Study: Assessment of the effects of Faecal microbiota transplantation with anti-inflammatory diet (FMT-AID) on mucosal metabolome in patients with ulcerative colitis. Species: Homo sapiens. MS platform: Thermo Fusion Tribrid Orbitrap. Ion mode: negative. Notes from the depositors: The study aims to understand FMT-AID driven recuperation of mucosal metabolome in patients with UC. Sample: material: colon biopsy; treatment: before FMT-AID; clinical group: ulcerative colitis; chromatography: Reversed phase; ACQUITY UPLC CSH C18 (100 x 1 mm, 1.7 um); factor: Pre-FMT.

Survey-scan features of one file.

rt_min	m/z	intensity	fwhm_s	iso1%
9.28	279.1240	2.2e4	11	-
9.28	143.0712	2.0e4	127	-
9.28	389.1739	1.7e4	9	-
9.28	301.1658	1.5e4	13	-
9.28	269.1760	1.1e4	25	-
9.28	188.9515	1.0e4	11	-
9.28	482.3028	9.4e3	11	-
9.28	747.5664	8.3e3	9	-
9.31	383.2441	1.0e5	11	22
9.31	393.2284	6.5e4	16	27
9.31	299.0531	5.9e4	30	-
9.31	271.1553	2.0e4	21	-
9.31	116.9306	8.3e3	23	-
9.31	180.0666	7.4e3	20	-
9.34	239.0926	4.3e4	7	-
9.34	177.0920	3.6e4	7	-
9.34	189.1285	3.0e4	9	-
9.34	409.2234	2.5e4	11	-
9.34	238.0723	1.9e4	14	-
9.34	405.2052	1.6e4	14	-
9.34	469.1531	1.5e4	9	-
9.34	432.2241	1.3e4	9	-
9.34	255.1603	1.3e4	27	-
9.34	213.9639	1.1e4	102	-
9.34	103.0035	8.7e3	52	-
9.34	325.1482	7.6e3	25	-
9.37	309.1705	1.1e5	11	-
9.37	682.1501	9.9e4	7	36
9.37	173.1183	9.9e4	9	-
9.37	632.1732	9.7e4	7	38
9.37	728.1561	8.4e4	7	38
9.37	269.1396	7.3e4	11	-
9.37	73.3519	6.3e4	7	-
9.37	487.1926	4.8e4	9	-
9.37	293.1797	4.7e4	27	-
9.37	650.1395	4.6e4	7	-
9.37	233.1184	4.0e4	11	-
9.37	750.1378	3.9e4	9	-
9.37	90.9941	3.9e4	13	-
9.37	668.1706	2.5e4	7	-
9.37	710.1507	1.6e4	7	-
9.37	337.1661	1.1e4	11	-
9.40	453.2859	6.3e4	5	-
9.40	389.2101	4.1e4	7	-
9.40	416.2292	3.7e4	7	-
9.40	285.1710	8.8e3	27	-
9.43	421.2211	6.6e4	7	-
9.43	330.1747	3.3e4	7	-
9.43	267.1141	3.2e4	7	-
9.43	267.1604	2.5e4	11	-
9.43	335.2231	2.5e4	7	-
9.43	467.2397	2.4e4	7	-
9.43	307.1551	2.1e4	11	-
9.43	159.1026	1.6e4	27	-
9.43	195.1027	1.2e4	16	-
9.46	227.0481	1.1e5	9	-
9.46	785.4745	1.1e5	7	51
9.46	464.2766	7.2e4	9	26
9.46	420.1597	5.2e4	7	-
9.46	420.2721	4.9e4	7	-
9.46	223.1340	2.5e4	16	-
9.46	172.9579	2.5e4	45	-
9.46	235.1340	2.1e4	7	-
9.46	439.2469	1.7e4	7	-
9.46	341.1606	1.4e4	11	-
9.46	130.9411	9.8e3	9	-
9.49	280.0617	1.2e5	7	-
9.49	256.1919	9.4e4	5	-
9.49	316.9480	7.7e4	29	-
9.49	191.1077	7.1e4	9	-
9.49	394.2965	5.7e4	7	-
9.49	311.1861	2.8e4	13	-
9.49	105.0623	2.7e4	7	-
9.49	451.2452	2.1e4	14	-
9.49	509.2995	2.1e4	9	-
9.49	396.8910	1.7e4	23	-
9.49	452.9229	1.5e4	27	-
9.49	320.8867	8.4e3	14	-
9.49	116.9310	8.1e3	20	-
9.52	700.4370	8.0e4	9	41
9.52	686.4212	6.4e4	9	35
9.52	504.2021	4.3e4	9	-
9.52	269.0781	4.1e4	20	-
9.52	493.1839	4.0e4	9	-
9.52	640.4006	3.5e4	9	34
9.52	331.1917	3.4e4	11	-
9.52	714.4527	3.2e4	9	57
9.52	384.9355	3.1e4	23	-
9.52	446.9058	2.1e4	22	-
9.52	215.1653	2.0e4	7	-
9.52	672.4055	1.9e4	9	-
9.55	668.4286	1.2e5	5	-
9.55	315.1815	5.1e4	7	-
9.55	211.1340	3.4e4	9	-
9.55	372.9016	1.8e4	25	-
9.58	397.2597	1.1e5	14	24
9.58	221.1547	1.1e5	5	-
9.58	377.1583	8.6e4	7	-
9.58	329.1527	7.5e4	5	-
9.58	173.5382	5.0e4	30	-
9.58	429.1508	4.7e4	5	-
9.58	195.1390	3.8e4	7	-
9.58	91.0133	3.7e4	13	-
9.58	255.0795	3.5e4	7	-
9.58	624.2964	2.3e4	7	-
9.58	218.9635	2.3e4	39	-
9.58	355.1675	2.1e4	66	-
9.58	299.1865	1.8e4	13	-
9.58	294.9537	1.1e4	20	-
9.58	102.9486	8.3e3	16	-
9.61	377.2334	9.2e4	11	22
9.61	210.0772	6.0e4	7	-
9.61	346.2964	5.1e4	5	-
9.61	337.1661	2.8e4	11	-
9.61	447.1661	2.5e4	7	-
9.61	326.9035	2.2e4	29	-
9.61	464.3147	1.8e4	50	-
9.61	269.1760	1.7e4	7	-
9.61	279.1604	1.5e4	9	-
9.61	239.0598	1.5e4	16	-
9.61	417.0731	1.5e4	13	-
9.61	514.8933	1.1e4	16	-
9.64	169.1233	6.6e4	7	-
9.64	280.0829	4.9e4	7	-
9.64	233.1184	4.4e4	7	-
9.64	458.3126	4.2e4	7	-
9.64	355.2491	4.1e4	18	-
9.64	328.9038	2.9e4	29	-
9.64	369.1840	2.6e4	7	-
9.64	325.2020	2.5e4	12	-
9.64	338.2339	1.8e4	11	-
9.64	209.1548	1.8e4	14	-
9.64	180.8996	9.3e3	9	-
9.64	232.9148	8.9e3	16	-
9.67	378.9185	5.9e4	27	-
9.67	215.1289	5.1e4	11	-
9.67	462.2992	5.1e4	43	28
9.67	258.9160	3.1e4	30	-
9.67	146.9658	2.0e4	11	-
9.67	437.2673	1.6e4	14	-
9.67	130.9287	1.2e4	23	-
9.67	257.9192	8.5e3	18	-
9.70	255.1603	7.5e4	9	-
9.70	447.2366	5.8e4	7	-
9.70	514.2850	4.3e4	50	37
9.70	255.1213	4.3e4	7	-
9.70	426.2264	4.0e4	89	-
9.70	226.9660	2.6e4	36	-
9.70	415.2258	2.2e4	11	-
9.70	447.1345	2.0e4	100	-
9.70	287.1865	1.7e4	11	-
9.70	239.0676	1.6e4	12	-
9.70	411.2754	1.5e4	7	-
9.70	394.8908	1.4e4	18	-
9.70	238.9317	1.3e4	20	-
9.70	461.1593	1.3e4	21	-
9.70	306.9191	1.3e4	14	-
9.70	159.9468	1.1e4	9	-
9.70	243.9470	1.1e4	25	-
9.70	392.2081	1.1e4	16	-
9.70	390.8744	8.2e3	20	-
9.73	381.2647	1.2e5	23	24
9.73	425.3023	8.7e4	9	23
9.73	397.1869	8.0e4	9	-
9.73	497.3598	5.0e4	7	-
9.73	357.2648	4.5e4	16	-
9.73	229.1810	3.5e4	9	-
9.73	129.9362	2.3e4	18	-
9.73	247.1704	1.9e4	14	-
9.73	375.2179	1.9e4	25	-
9.73	435.2864	1.6e4	16	-
9.73	333.1356	1.6e4	82	-
9.73	326.2338	1.5e4	9	-
9.73	207.1027	1.4e4	12	-
9.73	329.1970	1.3e4	12	-
9.73	130.9468	1.0e4	14	-
9.73	112.9721	9.0e3	16	-
9.79	213.1496	7.1e4	9	-
9.79	476.1826	1.3e4	9	-
9.79	257.1396	9.4e3	16	-
9.82	249.1497	1.2e5	7	-
9.82	535.2662	8.2e4	7	-
9.82	460.3279	4.7e4	7	-
9.82	351.1812	2.0e4	14	-
9.82	271.2280	1.9e4	7	-
9.82	506.3252	1.8e4	27	-
9.82	130.9283	1.4e4	27	-
9.85	704.3372	1.4e4	16	-
9.85	325.1955	1.3e4	34	-
9.85	465.3058	1.2e4	7	-
9.85	197.1183	1.1e4	7	-
9.85	457.1908	1.1e4	11	-
9.88	257.1760	1.0e5	9	-
9.88	348.2181	9.8e4	7	-
9.88	359.2228	9.2e4	11	26
9.88	636.3497	6.1e4	20	33
9.88	241.1447	5.8e4	11	-
9.88	222.0773	4.9e4	7	-
9.88	311.1858	3.7e4	5	-
9.88	91.0131	3.7e4	43	-
